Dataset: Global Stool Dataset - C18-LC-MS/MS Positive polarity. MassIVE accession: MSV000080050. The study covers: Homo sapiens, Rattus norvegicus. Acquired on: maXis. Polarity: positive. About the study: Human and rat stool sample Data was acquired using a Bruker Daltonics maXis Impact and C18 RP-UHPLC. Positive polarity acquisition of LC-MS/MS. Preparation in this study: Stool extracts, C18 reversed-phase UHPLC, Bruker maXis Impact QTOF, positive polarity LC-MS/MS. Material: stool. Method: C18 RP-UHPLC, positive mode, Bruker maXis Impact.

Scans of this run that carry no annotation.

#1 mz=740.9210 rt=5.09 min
133.0853 999
137.0597 120
155.0690 144
175.0952 100
177.1107 576
195.1217 84
199.0948 105
217.1038 180
221.1343 107
239.1452 93
243.1193 162
261.1306 151
283.1723 85
287.1473 171
305.1557 306
331.1743 142
349.1820 313
393.2068 376
419.2261 99
437.2347 412
481.2607 319
482.2636 115
525.2856 309
526.2918 111
569.3111 249
570.3124 92
613.3345 108
718.8787 89

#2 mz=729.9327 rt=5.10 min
111.0435 135
133.0849 999
137.0575 104
155.0697 163
175.0958 77
177.1108 530
199.0950 127
201.1133 92
217.1031 106
221.1361 87
239.1449 146
243.1223 142
261.1288 210
283.1739 140
287.1457 99
305.1548 209
327.2006 112
331.1739 133
349.1814 297
375.1989 111
393.2066 325
419.2257 89
437.2343 280
481.2580 403
507.2743 79
525.2853 296
569.3140 144
613.3389 93

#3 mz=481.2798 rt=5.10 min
91.0469 147
111.0436 380
113.0601 193
116.0666 104
131.0679 110
133.0854 999
134.0892 99
137.0587 239
141.0512 88
151.0957 115
153.0534 107
155.0670 258
161.0661 96
166.0833 85
175.0984 88
177.1101 426
178.1142 82
180.0970 111
195.1203 180
199.0946 150
233.0656 83
277.0967 152
283.1717 143
287.1422 84
299.1383 83
349.1780 92
393.2007 93
437.2346 136

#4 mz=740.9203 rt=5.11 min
99.0430 89
111.0422 83
131.0695 76
133.0852 999
137.0585 104
155.0691 119
175.0960 96
177.1108 512
199.0946 103
217.1032 109
221.1349 134
239.1471 95
243.1214 124
261.1300 202
287.1467 118
305.1557 209
349.1813 307
375.2010 92
393.2082 293
419.2219 92
437.2339 316
438.2380 75
481.2591 354
507.2769 84
525.2848 326
526.2864 115
569.3094 255
613.3354 110

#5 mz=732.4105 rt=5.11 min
111.0440 120
133.0857 999
137.0586 110
144.0759 135
155.0697 127
173.0774 110
175.0952 107
177.1109 468
199.0959 106
217.1027 167
221.1357 94
239.1480 119
243.1194 111
261.1301 305
283.1734 125
287.1482 113
305.1543 333
331.1744 104
349.1811 348
393.2072 343
394.2117 99
437.2344 420
481.2597 385
525.2839 423
526.2871 118
569.3094 263
570.3095 135
613.3342 166

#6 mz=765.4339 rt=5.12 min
111.0435 152
113.0586 149
133.0852 999
137.0583 151
155.0691 234
157.0850 104
175.0974 158
177.1105 563
243.1201 152
261.1284 190
287.1452 112
305.1554 248
331.1733 186
349.1795 280
375.1978 133
393.2088 333
419.2257 140
437.2343 347
463.2500 106
481.2604 161
519.1941 327
525.2837 230
526.2921 108
569.3118 215
762.4042 780
762.9102 588
763.4037 430
763.9083 156

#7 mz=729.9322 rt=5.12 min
111.0426 148
113.0597 112
117.0897 129
131.0700 161
133.0853 999
137.0589 129
155.0698 126
166.0881 112
173.0760 115
175.0958 224
177.1108 483
195.1238 106
199.0957 128
217.1024 116
261.1297 140
283.1745 132
287.1460 135
305.1586 232
331.1718 112
349.1813 288
393.2070 341
437.2319 278
481.2617 437
482.2637 167
525.2861 557
526.2848 140
569.3140 199
613.3332 140

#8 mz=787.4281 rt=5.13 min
133.0852 335
155.0691 37
166.0888 47
175.0945 40
177.1108 164
178.1131 46
221.1370 48
305.1529 50
331.1697 42
349.1815 68
375.1988 57
393.2092 60
419.2226 68
437.2326 83
438.2332 37
463.2461 39
481.2591 92
525.2845 90
526.2882 60
569.3073 98
570.3152 38
613.3368 36
657.3625 41
784.4210 174
784.9175 140
785.4181 82
785.9083 50
787.4262 999

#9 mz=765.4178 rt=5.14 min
131.0704 18
133.0848 143
137.0578 24
144.0736 21
175.0964 19
177.1106 74
217.1031 20
261.1302 20
287.1444 22
305.1550 37
349.1810 43
393.2068 44
437.2324 56
463.2465 19
481.2600 61
482.2630 23
519.1954 22
525.2850 66
526.2877 19
569.3109 41
570.3149 23
613.3364 25
657.3636 19
762.4025 135
762.9046 83
763.4073 73
763.9075 34
765.4141 999

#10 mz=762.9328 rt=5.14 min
113.0571 96
133.0850 999
134.0875 115
137.0585 193
155.0697 133
157.0816 102
173.0759 92
175.0925 162
177.1112 518
217.1030 157
221.1383 169
261.1283 221
283.1723 93
287.1461 238
305.1553 264
327.1995 107
331.1714 172
349.1816 407
375.1966 162
393.2077 340
419.2227 127
437.2339 400
463.2479 101
481.2584 520
482.2605 125
525.2844 426
569.3112 343
613.3353 215

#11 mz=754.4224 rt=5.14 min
131.0694 78
133.0852 999
134.0878 103
144.0765 80
173.0779 86
177.1110 468
199.0934 86
217.1024 134
239.1457 81
243.1211 147
261.1291 169
283.1750 95
287.1475 141
305.1548 190
331.1758 81
349.1826 298
371.2280 81
393.2063 379
419.2286 120
437.2331 393
463.2553 97
481.2598 365
482.2640 130
525.2837 282
526.2881 82
569.3087 286
591.2927 87
613.3351 178

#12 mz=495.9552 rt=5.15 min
91.0455 235
99.0435 204
100.0515 105
111.0422 353
113.0588 315
125.0584 131
131.0679 110
133.0850 999
135.0788 116
137.0587 517
139.0720 175
153.0544 107
155.0688 286
163.0762 109
177.1109 618
184.0737 559
195.1157 106
199.0929 120
233.0716 163
243.1220 108
283.1704 127
321.1187 108
331.1713 141
365.1511 104
393.2016 124
398.3423 166
437.2282 135
481.2644 149

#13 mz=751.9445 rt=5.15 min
111.0438 133
131.0697 172
133.0849 999
137.0586 143
144.0761 124
155.0700 239
175.0957 146
177.1112 874
199.0939 205
201.1111 158
217.1057 183
221.1342 187
239.1493 149
243.1185 312
261.1306 216
283.1736 145
287.1472 143
305.1560 331
349.1800 555
393.2076 388
419.2213 161
437.2334 524
463.2519 180
481.2570 639
482.2636 124
525.2838 390
569.3135 307
613.3370 165

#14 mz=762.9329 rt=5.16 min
131.0697 120
133.0852 999
134.0880 137
137.0584 144
155.0699 151
175.0950 157
177.1109 382
199.0938 134
217.1030 88
243.1193 148
261.1284 160
287.1465 198
305.1555 180
327.1985 114
331.1714 172
349.1806 257
371.2250 96
375.1989 127
393.2061 181
419.2247 100
437.2319 439
481.2578 332
482.2587 86
507.2740 96
525.2844 390
526.2854 97
569.3088 197
613.3347 160

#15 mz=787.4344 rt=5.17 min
111.0434 23
131.0697 23
133.0849 158
144.0771 24
155.0691 18
177.1101 82
217.1030 23
261.1283 24
305.1543 46
349.1817 58
375.1966 20
393.2058 56
394.2096 29
437.2317 67
463.2512 19
481.2607 61
482.2639 22
525.2836 50
526.2853 17
551.3024 20
569.3090 49
570.3161 20
613.3348 29
784.4168 147
784.9188 104
785.4226 78
785.9265 33
787.4268 999

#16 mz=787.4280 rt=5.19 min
131.0700 21
133.0848 148
144.0766 27
175.0947 21
177.1104 96
178.1151 25
199.0931 21
217.1017 29
221.1384 30
243.1193 35
261.1288 41
287.1462 21
305.1556 39
349.1809 42
393.2069 66
437.2332 59
438.2362 19
481.2581 50
482.2647 20
525.2858 78
569.3082 49
613.3369 30
657.3588 22
784.4177 107
784.9196 121
785.4199 88
785.9242 42
787.4258 999

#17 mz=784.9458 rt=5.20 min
131.0703 171
133.0853 999
137.0578 130
144.0764 126
155.0697 195
175.0958 130
177.1104 525
221.1367 125
243.1190 111
261.1279 152
283.1712 103
287.1469 139
305.1543 200
331.1719 152
349.1811 243
375.1972 114
393.2063 161
437.2341 184
463.2542 110
481.2625 293
482.2607 103
525.2838 410
526.2845 106
569.3093 326
570.3138 101
613.3340 173
614.3344 102
657.3640 105

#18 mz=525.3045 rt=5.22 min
91.0460 125
99.0429 101
109.0624 109
111.0424 264
113.0594 105
120.0809 152
131.0700 102
133.0853 999
135.0703 104
137.0590 277
151.0943 126
153.0555 101
155.0685 209
175.0902 145
177.1107 453
181.0870 121
195.1205 149
213.1201 182
233.1622 364
234.1680 118
239.1476 101
261.1547 369
265.1514 141
287.1443 109
393.2051 101
402.2054 129
437.2289 196
481.2610 141

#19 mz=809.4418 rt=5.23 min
131.0690 27
133.0845 170
137.0569 35
155.0691 37
173.0785 28
175.0944 37
177.1108 111
221.1344 34
261.1269 35
287.1477 35
305.1563 44
331.1729 27
349.1827 48
375.1970 37
393.2071 80
419.2270 26
437.2329 85
481.2572 71
507.2748 31
525.2827 64
569.3102 79
613.3361 45
614.3359 26
806.4316 111
806.9322 107
807.4307 59
807.9324 28
809.4387 999

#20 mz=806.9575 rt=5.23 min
111.0414 123
133.0849 999
137.0579 121
144.0748 102
166.0873 133
175.0931 142
177.1107 547
217.1053 127
221.1368 120
243.1203 129
261.1296 211
287.1444 141
305.1538 300
331.1731 124
349.1804 342
375.1973 189
393.2045 317
415.2532 109
419.2242 110
437.2342 268
463.2536 113
481.2588 425
482.2608 188
525.2862 352
526.2901 121
569.3115 250
613.3317 272
657.3592 189

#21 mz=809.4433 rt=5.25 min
133.0846 298
137.0586 43
144.0731 40
155.0686 82
157.0827 52
175.0967 61
177.1105 143
221.1358 43
261.1275 40
283.1762 42
287.1446 41
303.1619 39
305.1562 48
375.1989 42
393.2113 88
419.2250 44
437.2292 79
481.2566 121
482.2630 45
525.2841 75
569.3089 98
570.3229 43
613.3335 76
806.4315 123
806.9348 123
807.4330 78
807.9407 45
809.4387 999

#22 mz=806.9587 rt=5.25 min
111.0408 140
113.0587 170
133.0854 999
137.0576 144
155.0692 270
175.0946 206
177.1107 424
199.0926 145
221.1385 142
239.1458 152
243.1210 105
261.1302 120
265.1646 104
283.1713 104
305.1530 136
331.1725 175
349.1802 163
375.1985 156
393.2072 182
419.2234 145
437.2309 224
468.3029 98
481.2574 262
525.2828 185
569.3107 161
570.3100 105
613.3403 129
657.3680 103

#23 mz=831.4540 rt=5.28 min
133.0853 209
134.0883 36
137.0571 30
144.0778 32
155.0690 33
175.0965 31
177.1100 131
195.1203 34
221.1353 49
239.1457 33
283.1752 28
287.1444 28
288.1457 39
303.1678 32
305.1545 42
349.1806 48
393.2060 60
437.2304 50
481.2593 71
525.2831 80
569.3105 108
613.3386 41
657.3578 31
828.4479 89
828.9449 92
829.4437 52
829.9450 29
831.4517 999

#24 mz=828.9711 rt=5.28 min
133.0841 999
134.0889 134
144.0764 147
155.0701 125
175.0948 145
177.1103 608
195.1211 93
221.1356 115
243.1227 102
261.1289 158
283.1741 90
287.1418 105
295.2254 94
305.1563 155
327.1986 108
331.1721 117
349.1805 268
393.2062 208
419.2218 97
430.3258 91
437.2353 272
481.2595 252
497.2278 112
525.2883 212
569.3102 165
570.3155 108
613.3364 110
657.3671 129

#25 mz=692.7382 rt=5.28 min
113.0587 106
131.0703 90
133.0852 999
137.0568 130
139.0729 62
155.0677 97
157.0839 82
173.0872 58
175.0947 215
177.1096 440
178.1147 94
181.0853 63
195.1219 106
221.1352 92
239.1483 149
261.1331 77
283.1733 195
287.1445 104
305.1565 110
327.1993 108
349.1809 94
371.2253 59
375.1992 81
393.2085 104
415.2502 102
437.2346 60
481.2577 110
525.2828 96

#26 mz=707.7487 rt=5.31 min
111.0436 63
113.0602 69
129.0566 60
131.0698 178
133.0852 999
134.0892 82
137.0597 59
151.0963 56
175.0957 67
177.1111 481
178.1128 88
195.1233 101
219.1218 81
221.1375 110
239.1486 152
261.1307 94
283.1746 213
287.1434 70
305.1581 90
327.2001 162
349.1799 86
393.2038 85
415.2486 69
437.2342 104
481.2599 147
525.2852 62
569.3077 63
705.3660 120

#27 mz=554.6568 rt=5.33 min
91.0458 197
95.0489 256
99.0435 358
102.0708 239
110.0680 144
111.0443 170
112.0484 172
133.0842 999
136.0779 149
137.0588 195
177.1103 355
178.1191 157
183.0534 145
183.0803 258
199.0937 185
237.1012 142
297.0779 144
301.1544 295
311.1224 161
327.2002 186
344.1829 145
349.1769 176
393.2065 175
437.2303 191
481.2591 146
489.7475 157
525.2874 172
549.1893 154

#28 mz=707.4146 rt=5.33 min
111.0431 156
113.0579 101
117.0884 94
131.0698 105
133.0855 999
134.0894 112
137.0587 109
139.0770 104
155.0689 96
157.0879 96
175.0958 106
177.1104 579
180.0997 95
195.1226 147
221.1379 92
239.1488 171
243.1185 92
274.1429 100
283.1713 256
327.1992 230
371.2260 167
393.2001 103
419.2227 98
437.2288 186
438.2395 95
481.2586 127
591.3124 112
705.3564 169

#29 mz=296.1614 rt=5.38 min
96.0809 122
106.0639 87
110.0593 621
124.0752 999
125.0821 424
136.0756 436
137.0781 69
164.0696 560
180.1013 135
197.1064 81
210.1138 134
211.1214 645
212.1284 249
223.1237 57
224.1293 166
225.1369 388
226.1435 118
239.1514 197
265.1291 73
269.1274 246
270.1336 240
271.1419 213
279.1471 60
282.1371 99
283.1421 282
284.1458 116
285.1582 762
286.1603 170

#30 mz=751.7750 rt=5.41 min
113.0601 117
131.0687 88
133.0849 999
134.0881 116
136.0768 58
157.0872 64
175.0974 84
177.1107 332
178.1123 66
180.0970 60
219.1228 59
221.1366 146
239.1466 136
243.1227 64
269.1387 70
283.1717 107
303.1687 58
305.1566 69
327.2021 115
349.1796 106
371.2276 64
393.2033 142
415.2481 58
437.2383 92
481.2591 187
503.2987 78
525.2872 66
749.3861 114

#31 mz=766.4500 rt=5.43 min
111.0435 79
131.0705 133
133.0853 999
134.0875 95
175.0949 174
177.1112 454
178.1137 116
180.1017 288
221.1369 110
239.1481 137
261.1282 70
265.1610 88
283.1727 190
303.1687 345
305.1544 105
327.1990 142
339.1167 138
349.1813 150
371.2263 101
393.2087 75
437.2311 75
459.2722 85
463.2511 71
464.2065 84
481.2599 153
525.2850 135
569.3103 104
764.4126 93

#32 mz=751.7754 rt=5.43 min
111.0435 162
113.0582 304
120.0785 121
131.0686 118
133.0857 999
134.0875 239
137.0563 172
151.0956 113
177.1110 644
180.1035 158
195.1216 114
199.0946 140
215.1379 127
221.1368 137
283.1721 290
303.1706 118
305.1535 208
313.1612 120
328.2023 146
343.1608 168
349.1835 153
393.2096 125
437.2259 141
459.2758 135
481.2570 199
525.2893 177
569.3093 154
591.3095 162

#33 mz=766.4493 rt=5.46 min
124.0801 111
131.0680 98
133.0841 999
134.0886 132
135.0754 101
139.0758 100
157.0835 150
177.1106 784
178.1170 89
180.1010 360
195.1200 93
219.1210 89
221.1374 112
223.1062 90
239.1454 161
283.1712 209
287.1443 119
303.1676 349
327.2011 168
339.1140 251
349.1785 177
371.2223 107
437.2365 125
481.2578 143
569.3154 100
585.2249 96
764.4013 155
764.9063 237

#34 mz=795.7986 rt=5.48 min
89.0573 136
111.0423 120
131.0706 96
133.0845 999
134.0854 111
137.0559 118
177.1117 529
178.1138 106
204.0870 127
217.1103 114
221.1367 132
222.1423 92
225.1102 137
239.1473 162
243.1198 108
283.1722 103
303.1696 99
327.1991 160
331.1690 127
371.2266 189
393.2072 165
415.2471 222
419.2234 97
437.2357 163
481.2601 125
525.2892 154
613.3289 96
657.3578 123

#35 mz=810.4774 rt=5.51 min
113.0584 144
131.0686 102
133.0842 999
134.0867 120
137.0602 135
139.0750 128
155.0710 156
175.0945 261
177.1111 488
178.1146 121
219.1238 103
221.1352 169
283.1745 225
327.1998 153
349.1833 130
393.2084 148
415.2457 146
430.3286 191
437.2324 140
460.2551 90
472.3317 89
481.2606 145
503.3105 120
525.2902 106
591.3129 119
613.3420 126
754.4342 105
808.9343 131

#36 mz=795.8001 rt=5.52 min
113.0598 155
127.0416 158
131.0688 249
133.0852 999
137.0608 241
155.0688 135
157.0829 229
175.0982 135
177.1096 446
221.1362 160
229.1547 229
239.1446 155
240.0948 131
243.1227 134
261.1275 134
262.1242 184
285.1742 137
295.2237 269
327.1996 202
331.1736 140
343.1574 182
349.1830 155
371.2277 174
419.2231 224
437.2320 321
481.2650 211
525.2859 257
581.2277 138

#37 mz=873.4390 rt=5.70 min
110.0710 225
120.0809 268
129.0996 236
136.0751 259
143.1170 231
166.0857 417
169.1327 236
171.1138 257
173.1299 284
222.0793 229
229.1289 268
235.1091 396
240.0979 243
253.1175 999
271.1746 335
283.1671 245
292.1226 339
301.1544 263
340.1983 284
355.1440 263
428.2173 307
447.2423 231
468.2522 234
478.2567 245
521.3054 236
558.2730 270
591.3087 502
592.3202 254

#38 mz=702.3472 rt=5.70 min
120.0798 72
130.0666 110
180.0995 188
249.1601 82
267.1736 69
275.1106 80
277.1207 89
285.1237 72
293.1841 68
303.1676 122
317.1432 70
343.1615 68
381.1747 86
382.1840 84
437.1698 435
438.1725 104
454.1953 920
455.2006 528
456.1992 150
505.2440 211
577.2667 68
577.3320 69
578.1968 68
578.2736 318
579.2744 183
580.2793 106
591.3109 112
702.3466 999

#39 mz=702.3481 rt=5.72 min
133.0869 30
180.1019 145
277.1190 128
303.1699 58
378.1467 34
381.1620 46
394.1669 39
411.1808 37
412.1880 61
437.1680 524
438.1709 162
454.1964 999
455.2009 449
456.2033 120
456.2846 37
505.2404 121
506.2478 49
577.2639 46
578.2701 438
579.2768 144
580.2798 45
615.3920 32
702.3474 853

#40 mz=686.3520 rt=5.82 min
115.0743 234
120.0787 146
124.0737 114
133.0834 201
166.0910 171
187.1128 126
194.1114 132
246.1090 127
251.0591 117
261.1299 130
271.1231 121
293.2076 124
300.1318 146
301.1463 166
303.2079 117
400.1406 159
412.2775 146
431.1027 121
436.1845 231
437.1857 169
437.2273 143
438.2021 999
439.2033 186
499.2337 127
552.1800 133
561.2661 351
562.2728 259
686.3489 819

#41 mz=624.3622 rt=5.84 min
331.9521 31
415.9716 39
455.9852 31
477.9872 68
540.0033 120
558.0150 67
622.0279 999

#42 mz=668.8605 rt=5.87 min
115.0755 999
120.0777 392
133.0878 453
169.0929 348
232.1174 257
235.1080 260
245.1260 242
264.1139 278
303.1653 383
312.1519 286
343.1620 371
344.1631 441
383.1619 245
393.2048 321
397.0673 240
413.2668 240
422.2024 242
462.2488 272
466.2304 245
481.1355 245
531.6678 242
536.2242 240
553.3854 237
591.3123 254
606.3602 292
665.8492 447
666.8436 424
668.8581 962

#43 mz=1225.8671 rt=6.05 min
355.2623 642
356.2652 168
373.2728 999
374.2758 248
375.2783 34
391.2829 148
392.2849 43
799.5684 32
817.5801 46

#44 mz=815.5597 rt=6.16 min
175.1104 54
211.1470 60
259.1681 69
307.2412 49
325.2522 56
335.2348 141
337.2491 78
343.2601 68
351.2253 57
353.2450 372
354.2461 159
355.2596 999
356.2634 208
357.2708 72
369.2448 65
371.2558 679
372.2574 230
373.2707 404
387.2511 115
388.2527 65
389.2660 748
390.2676 204
391.2804 54
407.2747 273
408.2794 136
430.3341 70
490.3525 147
491.3530 53

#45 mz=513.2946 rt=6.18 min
105.0701 195
110.0695 220
120.0671 271
130.0878 407
133.0984 462
144.1005 352
145.1003 211
157.1003 204
159.1115 213
166.0838 231
171.1212 197
179.1020 193
209.1299 186
211.1461 257
231.1701 358
239.1735 188
242.1384 233
270.1869 200
319.2321 193
333.2003 450
337.2471 425
338.2522 321
343.1638 302
430.3290 276
431.3279 255
452.3051 190
457.3045 231
513.2940 999

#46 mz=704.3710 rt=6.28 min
166.0877 47
180.0939 41
255.1749 36
289.1574 48
290.0964 44
291.1709 45
299.1365 48
301.1525 52
302.1550 36
303.1681 42
339.1217 40
343.1614 981
344.1669 244
345.1611 47
346.4106 34
367.1637 33
369.1966 37
399.1856 38
413.1619 54
464.2271 43
466.2271 131
467.2347 200
468.2415 66
539.1942 34
589.2921 50
591.3118 999
592.3137 450
593.3166 104

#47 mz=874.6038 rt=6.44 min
227.1389 33
227.1792 32
319.2406 56
337.2527 278
338.2564 76
355.2616 93
373.2728 38
411.2847 37
412.2846 999
413.2870 275
414.2917 39
427.1928 36
430.2941 643
431.2994 201
432.3011 40
448.3051 214
449.3065 55
466.1968 63
466.3165 241
467.3180 89
468.2110 70
591.3149 32
871.5030 42
872.5052 34

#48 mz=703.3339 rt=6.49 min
290.1019 36
343.1642 280
344.1666 46
381.1442 200
382.1459 52
383.1562 43
409.1736 35
410.1859 37
411.1551 78
413.1693 40
437.1696 39
441.1656 40
453.1667 450
454.1709 605
455.1790 564
456.1832 126
457.1885 33
467.2433 42
566.2473 39
578.2482 999
579.2523 540
580.2557 155
591.3152 177
592.3203 50
703.3327 535

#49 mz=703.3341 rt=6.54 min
343.1635 30
381.1446 131
382.1494 44
411.1546 50
453.1654 418
454.1724 409
455.1798 514
456.1838 115
578.2495 999
579.2524 354
580.2551 87
703.3331 404

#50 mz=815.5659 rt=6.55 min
245.1527 133
246.1560 31
247.1689 35
253.1585 44
271.1683 153
272.1717 32
297.1837 37
317.2249 58
335.2368 273
336.2400 84
337.2496 39
353.2473 999
354.2502 300
355.2628 966
356.2664 243
371.2577 463
372.2607 126
373.2729 393
374.2755 90
389.2675 406
390.2712 107
391.2805 49

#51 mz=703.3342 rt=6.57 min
343.1646 35
381.1436 112
382.1479 35
411.1542 47
437.1716 39
453.1656 453
454.1721 408
455.1800 503
456.1837 146
578.2500 999
579.2524 365
580.2551 89
591.3130 32
703.3331 425
